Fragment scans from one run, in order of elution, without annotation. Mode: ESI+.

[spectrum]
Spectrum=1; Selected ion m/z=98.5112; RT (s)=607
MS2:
77.9967 / 43
86.0059 / 42
87.0033 / 999
90.9457 / 35
95.0112 / 36
96.0083 / 831
97.0100 / 47

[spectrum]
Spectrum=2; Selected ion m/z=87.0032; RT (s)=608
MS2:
84.0063 / 317
85.0065 / 353
87.0021 / 999

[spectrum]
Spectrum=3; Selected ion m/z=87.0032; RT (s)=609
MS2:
75.0032 / 274
84.0122 / 222
87.0037 / 999

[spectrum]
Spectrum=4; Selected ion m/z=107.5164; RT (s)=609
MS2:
78.9969 / 56
85.9472 / 45
86.0074 / 385
87.0028 / 224
88.9317 / 66
88.9541 / 56
89.9400 / 76
90.9455 / 41
93.0129 / 60
95.0110 / 999
96.0112 / 251
99.9435 / 41
103.0121 / 58
106.0156 / 66

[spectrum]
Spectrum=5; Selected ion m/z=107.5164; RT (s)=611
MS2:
79.0532 / 44
82.9960 / 72
86.0062 / 999
87.0038 / 224
87.0944 / 63
88.9290 / 93
90.9009 / 38
93.0189 / 165
95.0112 / 866
96.0080 / 55
97.0054 / 74
105.0062 / 32
106.0114 / 49

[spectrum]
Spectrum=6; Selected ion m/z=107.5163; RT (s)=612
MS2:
77.0005 / 288
86.0054 / 999
87.0064 / 154
87.9450 / 73
89.9510 / 76
90.9035 / 78
93.0214 / 162
93.1194 / 92
95.0104 / 672
96.0058 / 285
96.1214 / 42
97.0095 / 78
97.9520 / 131
104.0119 / 125

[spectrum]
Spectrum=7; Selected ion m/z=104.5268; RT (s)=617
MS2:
79.0517 / 810
87.0035 / 999
94.0099 / 945

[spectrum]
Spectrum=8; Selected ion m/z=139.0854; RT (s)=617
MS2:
80.0475 / 39
80.9474 / 45
87.0406 / 31
101.9401 / 37
108.0645 / 90
109.0723 / 112
109.0971 / 33
109.9279 / 45
111.9697 / 42
120.9566 / 54
121.0765 / 208
124.0607 / 36
126.9662 / 67
139.0858 / 999

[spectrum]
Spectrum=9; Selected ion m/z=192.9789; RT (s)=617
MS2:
89.9421 / 152
117.0354 / 152
123.9677 / 232
131.9739 / 210
148.9923 / 254
149.9915 / 152
151.9718 / 196
164.9834 / 999
168.9362 / 277
170.9728 / 259
174.1039 / 143
181.1324 / 143
182.0040 / 138
192.9759 / 455

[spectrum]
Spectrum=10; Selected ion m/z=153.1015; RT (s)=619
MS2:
113.9631 / 153
115.9449 / 59
116.0178 / 62
117.9525 / 53
118.9407 / 46
122.0784 / 138
123.0888 / 170
130.9404 / 53
131.9721 / 78
132.0407 / 46
135.0932 / 200
148.9721 / 73
149.9620 / 60
153.0996 / 999

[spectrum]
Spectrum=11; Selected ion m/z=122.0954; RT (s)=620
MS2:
79.0514 / 96
80.9772 / 90
90.9454 / 237
97.0271 / 93
97.9315 / 70
98.0075 / 115
99.9495 / 208
105.0698 / 999
113.9604 / 205
117.9594 / 77
122.0963 / 371

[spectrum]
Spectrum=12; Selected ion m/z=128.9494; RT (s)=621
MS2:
90.9468 / 198
97.0009 / 164
113.9643 / 207
120.0211 / 155
124.9968 / 250
125.9519 / 224
127.0326 / 224
128.9496 / 999

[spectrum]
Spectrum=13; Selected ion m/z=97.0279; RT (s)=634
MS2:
77.9982 / 226
82.9952 / 76
86.0130 / 79
87.0028 / 999
90.9529 / 48
93.9171 / 38
95.0110 / 162

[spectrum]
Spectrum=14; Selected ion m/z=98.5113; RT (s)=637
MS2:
82.9674 / 49
87.0045 / 999
88.0056 / 95
88.0230 / 76
88.9502 / 76
90.9460 / 208
94.9883 / 108
95.0137 / 32
95.1120 / 95
96.0096 / 782

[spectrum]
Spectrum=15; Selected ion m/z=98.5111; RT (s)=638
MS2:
77.9982 / 125
87.0030 / 999
94.0103 / 70
95.0098 / 64
96.0090 / 975

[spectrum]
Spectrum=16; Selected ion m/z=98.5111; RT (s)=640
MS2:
77.0047 / 94
86.0040 / 68
87.0039 / 999
92.0010 / 91
95.0085 / 97
96.0101 / 179
97.0059 / 100

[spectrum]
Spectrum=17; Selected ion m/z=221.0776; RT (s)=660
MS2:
109.0987 / 86
146.9964 / 110
147.1026 / 79
150.9490 / 76
152.9483 / 110
153.9559 / 79
159.0359 / 127
165.0939 / 134
167.0252 / 72
175.0870 / 86
198.0941 / 69
216.9941 / 86
218.9782 / 124
221.0770 / 999

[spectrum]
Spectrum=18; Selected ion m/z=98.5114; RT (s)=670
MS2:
77.9994 / 357
86.0012 / 165
87.0030 / 642
90.0081 / 133
91.9469 / 82
96.0077 / 999
96.0951 / 55
97.0078 / 157

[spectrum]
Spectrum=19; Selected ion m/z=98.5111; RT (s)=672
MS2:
87.0022 / 999
87.0238 / 70
87.1037 / 36
88.0043 / 64
88.0234 / 149
90.9489 / 52
91.8997 / 40
95.9915 / 95
96.0079 / 620
97.0089 / 127

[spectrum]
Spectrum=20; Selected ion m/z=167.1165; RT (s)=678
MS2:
84.9582 / 546
94.0499 / 121
102.9741 / 86
120.0796 / 117
122.0825 / 101
124.0980 / 117
131.0040 / 289
139.1265 / 242
144.0019 / 86
145.0568 / 117
149.0091 / 101
149.0443 / 86
151.0841 / 98
167.1145 / 999

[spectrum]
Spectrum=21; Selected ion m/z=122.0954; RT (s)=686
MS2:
103.0136 / 59
105.0683 / 999
106.0739 / 70
122.0944 / 479

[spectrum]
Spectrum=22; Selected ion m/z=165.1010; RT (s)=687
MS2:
84.9569 / 133
102.9677 / 62
108.0415 / 72
122.0628 / 103
122.0802 / 51
123.0926 / 140
124.0733 / 44
125.0705 / 96
135.0850 / 89
139.1268 / 157
147.0960 / 240
149.1082 / 55
165.1021 / 999

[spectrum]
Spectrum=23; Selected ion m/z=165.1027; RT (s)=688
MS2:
97.0771 / 97
119.0830 / 150
122.0820 / 153
123.0934 / 87
124.0816 / 90
124.0964 / 104
136.0952 / 108
137.0356 / 94
137.1076 / 90
138.9917 / 94
147.0875 / 171
149.1060 / 143
155.0410 / 171
165.1001 / 999

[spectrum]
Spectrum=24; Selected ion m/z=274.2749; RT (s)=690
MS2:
88.0707 / 84
148.9838 / 76
149.9412 / 50
167.0339 / 122
221.1058 / 59
252.1480 / 101
274.2711 / 999

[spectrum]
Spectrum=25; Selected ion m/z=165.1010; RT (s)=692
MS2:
84.9619 / 121
105.0762 / 94
118.0639 / 64
120.0830 / 161
124.0877 / 106
125.0641 / 33
125.9848 / 67
139.1242 / 67
142.0214 / 88
143.0329 / 88
147.0887 / 88
149.1080 / 155
153.0659 / 106
165.1037 / 999

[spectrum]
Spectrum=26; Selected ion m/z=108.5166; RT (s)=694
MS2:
78.0002 / 196
81.0676 / 116
86.0057 / 239
87.0040 / 834
89.9407 / 190
94.0099 / 104
95.0096 / 227
96.0085 / 999
99.0014 / 184
100.0091 / 239
105.0116 / 184
106.0335 / 227

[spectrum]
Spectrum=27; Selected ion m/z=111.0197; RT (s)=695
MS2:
78.9995 / 100
87.0034 / 999
88.0026 / 215
88.0217 / 121
96.0079 / 620
97.0076 / 497
98.0079 / 357
98.0280 / 103
99.0106 / 224
99.9463 / 145
105.0130 / 215
106.0150 / 363
107.0127 / 206
108.0196 / 97

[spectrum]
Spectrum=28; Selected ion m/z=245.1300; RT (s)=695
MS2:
98.0553 / 109
120.0749 / 83
146.0594 / 113
181.0746 / 124
181.0937 / 90
192.0887 / 83
194.0825 / 90
200.1193 / 83
202.1286 / 101
205.9843 / 83
227.0882 / 86
238.0268 / 109
243.1657 / 120
245.1265 / 999

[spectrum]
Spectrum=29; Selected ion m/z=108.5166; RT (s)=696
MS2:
87.0034 / 734
96.0084 / 873
97.5130 / 73
98.5113 / 999
105.0151 / 70

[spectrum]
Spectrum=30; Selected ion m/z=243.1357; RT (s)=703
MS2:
85.0349 / 59
86.0688 / 67
86.0963 / 81
109.1033 / 100
154.0715 / 46
156.0186 / 51
159.0018 / 51
181.1005 / 67
192.8972 / 38
198.9679 / 81
219.8742 / 54
225.1597 / 62
226.1848 / 70
243.1359 / 999

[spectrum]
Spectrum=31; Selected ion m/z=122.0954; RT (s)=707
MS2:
103.0524 / 51
105.0687 / 999
106.0725 / 112
122.0974 / 587

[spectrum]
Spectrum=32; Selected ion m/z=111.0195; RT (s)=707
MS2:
79.9951 / 223
88.0032 / 256
88.9988 / 153
96.0051 / 70
97.0084 / 962
98.0071 / 433
100.0134 / 124
102.9552 / 120
103.9585 / 111
105.0113 / 120
106.0134 / 999
106.0950 / 66
107.0119 / 132
109.0201 / 103

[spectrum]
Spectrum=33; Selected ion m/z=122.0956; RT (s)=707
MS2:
79.0506 / 38
105.0684 / 999
106.0700 / 147

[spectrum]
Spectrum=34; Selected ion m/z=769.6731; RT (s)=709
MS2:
164.9834 / 109
179.0001 / 80
194.9955 / 294
196.9769 / 96
197.0112 / 271
198.9896 / 208
210.9931 / 73
213.0071 / 244
214.9829 / 126
215.0177 / 59
229.0009 / 216
230.9964 / 55
247.0103 / 49
769.6718 / 999

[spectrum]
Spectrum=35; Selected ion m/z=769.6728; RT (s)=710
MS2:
179.0016 / 144
194.9960 / 330
196.9739 / 207
197.0108 / 352
198.9882 / 264
199.9924 / 64
213.0083 / 244
214.9863 / 212
217.0027 / 125
228.9998 / 353
229.9991 / 66
230.9959 / 83
247.0152 / 79
769.6716 / 999

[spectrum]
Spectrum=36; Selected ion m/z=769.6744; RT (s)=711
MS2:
178.9992 / 99
180.9833 / 112
194.9932 / 122
196.9703 / 46
197.0101 / 212
198.9898 / 134
210.9880 / 134
213.0063 / 245
214.9881 / 135
228.9977 / 195
230.9819 / 54
232.9929 / 48
247.0154 / 91
769.6754 / 999

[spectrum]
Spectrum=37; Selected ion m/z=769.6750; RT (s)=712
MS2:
164.9864 / 186
178.9986 / 314
180.9810 / 262
194.9951 / 327
196.9758 / 293
197.0127 / 545
198.0116 / 282
198.9950 / 140
210.9895 / 262
213.0074 / 882
214.9875 / 278
216.9803 / 140
229.0018 / 398
769.6752 / 999

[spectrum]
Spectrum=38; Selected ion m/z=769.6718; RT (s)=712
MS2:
164.9834 / 91
179.0012 / 133
194.9959 / 322
197.0122 / 270
198.9897 / 227
210.9931 / 118
213.0074 / 314
214.9888 / 215
217.0020 / 65
229.0031 / 126
233.0000 / 67
247.0117 / 94
281.1026 / 66
769.6768 / 999

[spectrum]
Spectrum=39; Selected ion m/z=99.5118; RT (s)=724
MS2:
83.9960 / 108
88.0038 / 516
88.1208 / 76
97.0082 / 999
98.0074 / 209

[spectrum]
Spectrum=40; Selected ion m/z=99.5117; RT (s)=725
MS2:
79.9972 / 123
88.0018 / 369
92.9474 / 91
96.0116 / 44
97.0101 / 999

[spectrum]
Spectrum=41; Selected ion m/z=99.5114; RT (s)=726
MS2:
74.9349 / 35
83.9968 / 170
87.0050 / 72
88.0016 / 683
88.0190 / 109
89.0021 / 64
92.9486 / 56
97.0089 / 999
98.0062 / 303

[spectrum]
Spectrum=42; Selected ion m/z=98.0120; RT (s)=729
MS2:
78.9897 / 999
84.0013 / 843
88.0046 / 968
98.0144 / 718

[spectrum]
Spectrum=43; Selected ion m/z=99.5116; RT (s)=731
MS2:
74.9380 / 58
76.9416 / 68
79.9961 / 92
87.0029 / 89
88.0061 / 151
88.9993 / 49
89.9388 / 95
96.0091 / 264
97.0082 / 999
97.1077 / 80
98.0076 / 92

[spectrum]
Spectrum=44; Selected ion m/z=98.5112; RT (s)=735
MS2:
82.9961 / 105
86.0050 / 82
87.0028 / 781
88.0026 / 97
88.0263 / 136
88.9571 / 82
89.9394 / 89
90.0086 / 93
96.0088 / 999
96.1084 / 70
97.0086 / 482

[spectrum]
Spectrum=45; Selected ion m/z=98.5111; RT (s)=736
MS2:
77.9981 / 57
79.0162 / 67
86.0051 / 42
87.0041 / 999
88.0195 / 109
95.0082 / 82
96.0076 / 581
97.0054 / 112

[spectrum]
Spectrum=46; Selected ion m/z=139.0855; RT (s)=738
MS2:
97.9897 / 132
99.9470 / 95
121.0737 / 110
126.9825 / 154
139.0853 / 999

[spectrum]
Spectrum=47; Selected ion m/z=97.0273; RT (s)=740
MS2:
78.0012 / 137
86.0051 / 112
87.0029 / 999
90.9522 / 38
95.0095 / 88

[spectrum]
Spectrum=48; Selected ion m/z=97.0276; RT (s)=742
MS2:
87.0053 / 999

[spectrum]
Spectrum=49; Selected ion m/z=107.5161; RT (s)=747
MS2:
74.9380 / 162
84.0169 / 132
86.0069 / 309
86.9975 / 54
88.9499 / 108
93.0198 / 999
95.0116 / 157

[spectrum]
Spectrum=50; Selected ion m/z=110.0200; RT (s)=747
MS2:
79.0220 / 50
81.0630 / 38
86.0050 / 79
87.0034 / 999
88.0041 / 47
90.9274 / 34
92.0579 / 61
92.9983 / 37
96.0093 / 548
97.0082 / 149
97.0252 / 53
99.0119 / 76
105.0138 / 93
106.0167 / 64

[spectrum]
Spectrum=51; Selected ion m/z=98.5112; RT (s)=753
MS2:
77.9931 / 170
79.0173 / 164
86.0033 / 67
86.9339 / 56
87.0035 / 999
87.0640 / 72
88.0217 / 90
88.9518 / 74
96.0089 / 585
97.0085 / 167

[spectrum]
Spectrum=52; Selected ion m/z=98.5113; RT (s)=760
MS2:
77.9967 / 118
86.0060 / 122
87.0032 / 999
88.0645 / 67
96.0087 / 909

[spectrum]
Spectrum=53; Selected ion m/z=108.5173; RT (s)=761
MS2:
77.9983 / 205
86.0033 / 173
87.0039 / 999
90.9885 / 113
96.0079 / 799

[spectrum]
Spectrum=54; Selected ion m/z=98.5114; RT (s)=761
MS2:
78.0000 / 190
79.0138 / 98
87.0029 / 999
88.0251 / 89
96.0077 / 520

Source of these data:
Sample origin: Escherichia coli
Mass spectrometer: maXis 4G
Material: culture supernatant
Extract: solid-phase extraction, methanol eluate
Medium: tryptic soy broth
Dataset: AMG Bloom Attack
